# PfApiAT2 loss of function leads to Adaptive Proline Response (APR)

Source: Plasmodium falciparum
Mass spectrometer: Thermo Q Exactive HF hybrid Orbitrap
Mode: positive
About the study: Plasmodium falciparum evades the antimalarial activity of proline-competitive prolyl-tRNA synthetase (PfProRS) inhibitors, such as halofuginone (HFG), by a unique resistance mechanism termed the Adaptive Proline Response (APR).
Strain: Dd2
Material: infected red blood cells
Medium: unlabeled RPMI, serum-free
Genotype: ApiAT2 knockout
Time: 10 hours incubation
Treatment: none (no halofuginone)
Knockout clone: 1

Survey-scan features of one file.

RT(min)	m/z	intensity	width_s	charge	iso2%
2.70	130.159	7.6e5	3	-	-
2.74	170.117	6.3e5	15	1	-
2.75	108.081	8.5e5	3	-	-
2.76	683.194	5.8e5	8	-	-
2.76	100.076	3.0e5	41	-	-
2.77	188.228	2.8e5	26	-	-
2.78	118.065	7.1e5	25	-	-
2.78	250.987	2.8e6	48	-	-
2.78	630.191	1.6e6	10	1	-
2.79	130.159	1.0e6	11	-	-
2.79	108.081	9.7e5	2	-	-
2.79	251.185	7.4e5	16	-	-
2.79	193.143	3.9e5	14	1	-
2.79	357.058	3.8e5	9	-	-
2.79	338.050	3.2e5	24	-	-
2.83	356.066	1.9e6	10	-	-
2.85	243.097	2.7e5	7	-	-
2.85	108.081	9.4e5	3	-	-
2.86	113.035	1.9e6	13	-	-
2.86	259.092	3.8e5	8	1	-
2.87	118.065	6.7e5	7	-	-
2.88	120.045	3.1e6	4	1	-
2.88	192.051	1.0e6	5	1	-
2.88	108.081	9.5e5	4	-	-
2.88	130.050	3.7e5	4	-	-
2.90	666.131	4.8e5	3	-	-
2.90	631.162	3.6e5	2	-	-
2.91	675.136	4.7e5	2	-	-
2.91	72.460	2.9e5	2	-	-
2.91	697.209	1.5e6	4	1	-
2.91	74.352	1.3e6	1	-	-
2.92	74.351	4.2e5	1	-	-
2.92	74.463	4.2e5	2	-	-
2.93	74.352	1.4e6	1	-	-
2.94	616.229	3.6e5	1	-	-
2.96	668.187	8.1e5	25	-	-
2.96	74.463	5.4e5	1	-	-
2.96	657.202	5.0e5	20	-	-
2.98	74.096	5.6e5	2	-	-
2.99	667.184	2.1e6	24	-	-
